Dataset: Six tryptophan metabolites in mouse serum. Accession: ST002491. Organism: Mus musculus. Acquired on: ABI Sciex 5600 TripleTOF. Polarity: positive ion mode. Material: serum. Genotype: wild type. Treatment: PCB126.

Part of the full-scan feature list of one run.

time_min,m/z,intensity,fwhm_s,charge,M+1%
18.45,581.3575,5.4e2,24,-,-
18.45,130.1587,5.4e2,50,-,-
18.45,441.2952,5.2e2,62,-,-
18.49,481.3003,1.8e3,119,-,-
18.49,553.3599,1.7e3,143,-,-
18.49,397.1841,1.6e3,169,-,-
18.49,124.0867,1.5e3,200,-,-
18.49,621.4206,1.5e3,10,-,-
18.49,293.1962,1.5e3,90,-,-
18.49,527.3679,1.4e3,21,-,-
18.49,369.3514,1.4e3,43,-,-
18.49,489.3017,1.3e3,19,-,-
18.49,371.3163,1.3e3,26,-,-
18.49,269.1354,1.2e3,17,-,-
18.49,619.3666,1.2e3,21,-,-
18.49,575.3414,1.1e3,21,-,-
18.49,289.2030,1.1e3,17,-,-
18.49,440.3225,9.5e2,29,-,-
18.49,267.1600,8.3e2,29,-,-
18.49,701.4933,7.2e2,29,-,-
18.49,524.3081,6.3e2,33,-,-
18.49,284.2942,5.6e2,48,-,-
18.49,657.4296,5.5e2,10,-,-
18.53,351.2375,1.6e3,62,-,-
18.53,639.4318,1.1e3,48,-,-
18.53,628.4965,8.7e2,17,-,-
18.57,379.2831,2.0e3,14,-,-
18.57,540.4463,1.4e3,29,-,-
18.57,522.3570,8.6e2,43,-,-
18.57,441.2525,7.6e2,10,-,-
18.57,543.3983,5.5e2,62,-,-
18.57,643.4503,4.5e2,14,-,-
18.61,393.2981,2.1e3,36,-,-
18.61,369.2979,1.1e3,24,-,-
18.61,381.2052,1.0e3,10,-,-
18.61,410.2779,7.5e2,64,-,-
18.61,354.2491,6.6e2,33,-,-
18.61,325.2698,4.0e2,10,-,-
18.65,323.2582,1.7e3,14,-,-
18.65,408.3687,1.6e3,29,-,-
18.65,391.3424,8.8e2,24,-,-
18.65,432.2740,8.6e2,24,-,-
18.65,499.3304,5.1e2,33,-,-
18.65,482.4043,5.0e2,21,-,-
18.65,287.1472,4.6e2,10,-,-
18.69,413.2665,1.7e3,38,1,33
18.69,332.2126,7.1e2,78,-,-
18.69,584.4733,6.9e2,19,-,-
18.69,690.4683,6.1e2,29,-,-
18.69,316.1810,5.0e2,12,-,-
18.69,564.3829,3.8e2,12,-,-
18.69,128.9607,3.4e2,33,-,-
18.73,678.4713,1.0e3,12,-,-
18.77,816.5399,1.6e3,14,-,-
18.77,556.4061,7.3e2,26,-,-
18.77,513.3495,7.0e2,24,-,-
18.77,697.4762,6.2e2,26,-,-
18.77,294.1931,5.2e2,19,-,-
18.77,339.2220,5.2e2,19,-,-
18.77,341.3607,5.1e2,36,-,-
18.77,473.2686,4.6e2,21,-,-
18.77,471.3355,4.5e2,36,-,-
18.77,231.1596,3.9e2,45,-,-
18.77,136.1113,3.3e2,24,-,-
18.77,286.1339,3.1e2,21,-,-
18.81,501.3770,2.2e3,31,1,49
18.81,325.1783,1.9e3,12,-,-
18.81,743.5144,1.5e3,59,-,-
18.81,523.3504,1.5e3,12,-,-
18.81,308.2055,1.3e3,14,-,-
18.81,482.3349,1.2e3,10,-,-
18.81,481.3374,1.0e3,14,-,-
18.81,642.3750,9.8e2,10,-,-
18.81,437.2740,9.6e2,40,-,-
18.81,463.3258,8.9e2,26,-,-
18.81,421.2328,7.9e2,14,-,-
18.81,272.1546,7.8e2,14,-,-
18.81,655.4618,7.6e2,21,-,-
18.81,485.3533,7.5e2,24,-,-
18.81,377.2558,7.4e2,26,-,-
18.81,195.1022,7.4e2,12,-,-
18.81,772.5164,7.4e2,29,-,-
18.81,557.3708,7.3e2,21,-,-
18.81,563.4394,7.3e2,26,-,-
18.81,703.5052,6.3e2,17,-,-
18.81,438.3781,6.2e2,24,-,-
18.81,373.2733,6.0e2,40,-,-
18.81,553.3212,5.9e2,17,-,-
18.81,613.4159,5.8e2,45,-,-
18.81,303.1669,5.4e2,10,-,-
18.81,223.9885,5.3e2,50,-,-
18.81,173.0784,5.1e2,50,-,-
18.81,683.4211,5.1e2,12,-,-
18.81,140.0679,4.9e2,38,-,-
18.81,183.9623,4.8e2,26,-,-
18.81,186.2216,4.1e2,21,-,-
18.81,97.9998,3.9e2,50,-,-
18.81,115.0748,3.8e2,17,-,-
18.81,158.1542,3.5e2,14,-,-
18.85,413.3237,1.9e3,26,1,33
